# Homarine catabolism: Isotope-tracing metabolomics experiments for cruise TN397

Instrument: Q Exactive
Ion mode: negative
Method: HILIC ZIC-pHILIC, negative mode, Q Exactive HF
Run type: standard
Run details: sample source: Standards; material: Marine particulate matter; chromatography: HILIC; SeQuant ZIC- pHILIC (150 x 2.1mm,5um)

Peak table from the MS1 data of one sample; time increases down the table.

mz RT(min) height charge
61.0272 5.01 1.7e5 -
318.7377 5.01 1.3e5 -
184.0070 5.01 1.0e5 -
477.1780 5.01 8.3e4 -
155.0354 5.02 6.2e4 -
443.6443 5.04 9.0e4 -
288.0718 5.04 8.3e4 -
199.1701 5.04 6.3e4 -
270.8127 5.04 6.1e4 -
114.9352 5.05 1.1e5 -
266.0897 5.07 3.8e5 -
146.9652 5.08 6.8e4 -
164.0569 5.10 5.1e4 -
135.0434 5.11 1.3e5 -
227.1049 5.11 6.2e4 -
329.0855 5.13 1.8e5 -
61.0270 5.13 1.1e5 -
114.9352 5.13 1.0e5 -
209.9489 5.13 5.5e4 -
180.0773 5.13 4.3e4 -
63.9914 5.14 7.5e4 -
201.0889 5.14 7.3e4 -
239.1129 5.14 5.6e4 -
96.0192 5.14 5.2e4 -
93.0003 5.14 4.3e4 -
80.0107 5.14 4.2e4 -
76.9869 5.16 4.0e5 -
213.0891 5.16 1.3e5 -
117.0198 5.16 9.2e4 -
155.0356 5.16 7.9e4 -
147.0304 5.16 7.4e4 -
100.0029 5.16 6.6e4 -
131.0435 5.16 6.6e4 -
179.0570 5.16 6.0e4 -
159.0305 5.16 5.9e4 -
336.3278 5.16 5.7e4 -
112.0394 5.16 4.9e4 -
94.0036 5.16 4.5e4 -
149.0541 5.16 4.2e4 -
243.1000 5.16 4.2e4 -
157.0115 5.17 5.7e4 -
179.9966 5.17 5.7e4 -
151.0391 5.17 5.1e4 -
87.0188 5.19 5.9e4 -
93.0276 5.19 5.6e4 -
61.0013 5.20 5.0e5 -
139.9373 5.20 5.6e4 -
101.0346 5.22 7.7e4 -
473.2833 5.22 5.8e4 -
433.1153 5.23 8.9e4 -
267.0933 5.23 5.3e4 -
124.0588 5.23 4.7e4 -
116.9334 5.25 4.8e4 -
123.9768 5.25 4.3e4 -
311.1690 5.26 4.8e4 -
114.9351 5.28 9.4e4 -
377.1062 5.28 7.8e4 -
142.0501 5.28 5.4e4 -
160.0621 5.31 3.0e5 -
225.0892 5.31 2.8e5 -
119.0479 5.31 2.2e5 -
112.0396 5.31 1.7e5 -
227.1051 5.31 8.4e4 -
229.0843 5.31 8.3e4 -
178.0615 5.31 8.0e4 -
223.0737 5.31 7.7e4 -
189.0890 5.31 6.7e4 -
237.0893 5.31 6.7e4 -
137.0711 5.31 5.4e4 -
114.9351 5.33 8.7e4 -
293.1765 5.33 6.3e4 -
164.0570 5.33 5.0e4 -
141.0660 5.34 5.2e4 -
172.0702 5.34 4.9e4 -
238.1278 5.34 4.7e4 -
339.9838 5.36 5.6e4 -
148.0702 5.36 5.3e4 -
151.0698 5.36 4.1e4 -
106.9798 5.37 5.8e4 -
226.9869 5.37 5.4e4 -
221.1547 5.37 5.4e4 -
61.9982 5.39 1.3e5 -
61.0270 5.39 1.2e5 -
154.0614 5.39 6.1e4 -
187.9994 5.40 1.3e5 -
167.0167 5.42 8.0e4 -
87.0189 5.42 6.8e4 -
61.1153 5.43 2.9e5 -
66.0166 5.43 6.7e4 -
137.0540 5.43 5.9e4 -
96.9589 5.43 5.0e4 -
76.0028 5.45 1.4e5 -
84.0444 5.45 9.6e4 -
150.0301 5.45 7.5e4 -
109.9410 5.45 4.4e4 -
117.0188 5.46 1.2e5 -
168.0215 5.46 9.1e4 -
146.0464 5.46 8.6e4 -
68.0243 5.46 8.6e4 -
94.0035 5.46 8.0e4 -
172.0704 5.46 5.8e4 -
108.0445 5.46 5.4e4 -
293.1764 5.46 5.3e4 -
124.0587 5.46 5.3e4 -
101.0345 5.49 7.6e4 -
93.0196 5.49 4.5e4 -
73.0158 5.51 1.9e5 -
131.0434 5.51 5.3e4 -
61.0170 5.52 1.3e5 -
221.1544 5.52 5.3e4 -
149.0542 5.54 9.5e4 -
176.0936 5.54 9.4e4 -
176.0572 5.54 8.7e4 -
164.0652 5.54 7.6e4 -
61.0362 5.54 7.5e4 -
241.0847 5.54 7.0e4 -
187.0981 5.54 6.5e4 -
170.0467 5.54 5.8e4 -
114.0551 5.54 5.6e4 -
132.0194 5.54 5.3e4 -
224.0940 5.54 5.2e4 -
126.0299 5.54 4.8e4 -
172.0509 5.54 4.4e4 -
95.9750 5.54 4.4e4 -
61.0094 5.57 5.0e4 -
124.0226 5.57 4.3e4 -
473.2829 5.61 4.5e4 -
74.9927 5.63 7.1e4 -
227.2018 5.63 5.4e4 -
226.9831 5.63 4.5e4 -
239.1129 5.63 4.4e4 -
114.9352 5.64 8.2e4 -
132.0387 5.64 6.4e4 -
251.1051 5.64 5.4e4 -
115.0042 5.64 4.6e4 -
61.0019 5.67 3.8e5 -
191.0570 5.69 5.8e4 -
116.9335 5.69 5.3e4 -
103.0291 5.69 5.3e4 -
96.9590 5.69 4.4e4 -
166.0616 5.70 1.2e5 -
61.0268 5.70 1.2e5 -
95.9750 5.70 5.4e4 -
116.0244 5.72 4.1e5 -
108.0556 5.72 4.0e5 -
99.0189 5.72 4.0e5 -
121.0397 5.72 3.5e5 -
104.0243 5.72 2.4e5 -
213.0892 5.72 2.2e5 -
108.0386 5.72 1.8e5 -
123.0190 5.72 1.5e5 -
79.0290 5.72 1.4e5 -
142.0402 5.72 1.4e5 -
134.0588 5.72 1.3e5 -
122.0714 5.72 1.3e5 -
94.0035 5.72 1.3e5 -
61.0360 5.72 1.2e5 -
121.0591 5.72 1.1e5 -
189.0889 5.72 8.8e4 -
170.0466 5.72 8.1e4 -
110.0713 5.72 7.7e4 -
159.0306 5.72 7.7e4 -
223.0736 5.72 7.5e4 -
108.0323 5.72 7.3e4 -
242.1047 5.72 7.3e4 -
176.0936 5.72 7.2e4 -
116.0343 5.72 6.9e4 -
61.0047 5.72 6.7e4 -
182.0467 5.72 6.5e4 -
126.0299 5.72 6.4e4 -
135.0191 5.72 5.7e4 -
124.0587 5.72 5.6e4 -
172.0703 5.72 5.5e4 -
207.0882 5.72 5.4e4 -
148.0701 5.72 5.2e4 -
117.9277 5.72 5.2e4 -
135.0385 5.72 5.1e4 -
241.0845 5.72 5.0e4 -
179.0933 5.72 4.9e4 -
252.1004 5.72 4.9e4 -
337.9063 5.74 6.4e4 -
135.9701 5.77 8.7e4 -
178.0616 5.77 8.1e4 -
108.0446 5.77 6.0e4 -
215.1047 5.77 4.8e4 -
82.0481 5.77 4.7e4 -
114.9350 5.78 9.9e4 -
109.9410 5.78 4.3e4 -
99.0553 5.80 5.0e4 -
213.0737 5.81 1.1e5 -
91.0389 5.81 5.6e4 -
114.0550 5.81 4.8e4 -
194.9056 5.83 7.6e4 -
221.1546 5.83 7.5e4 -
255.0999 5.83 6.4e4 -
131.0605 5.83 5.3e4 -
122.0350 5.84 5.2e5 -
61.0016 5.84 2.6e5 -
239.1400 5.84 7.7e4 -
158.0352 5.84 5.3e4 -
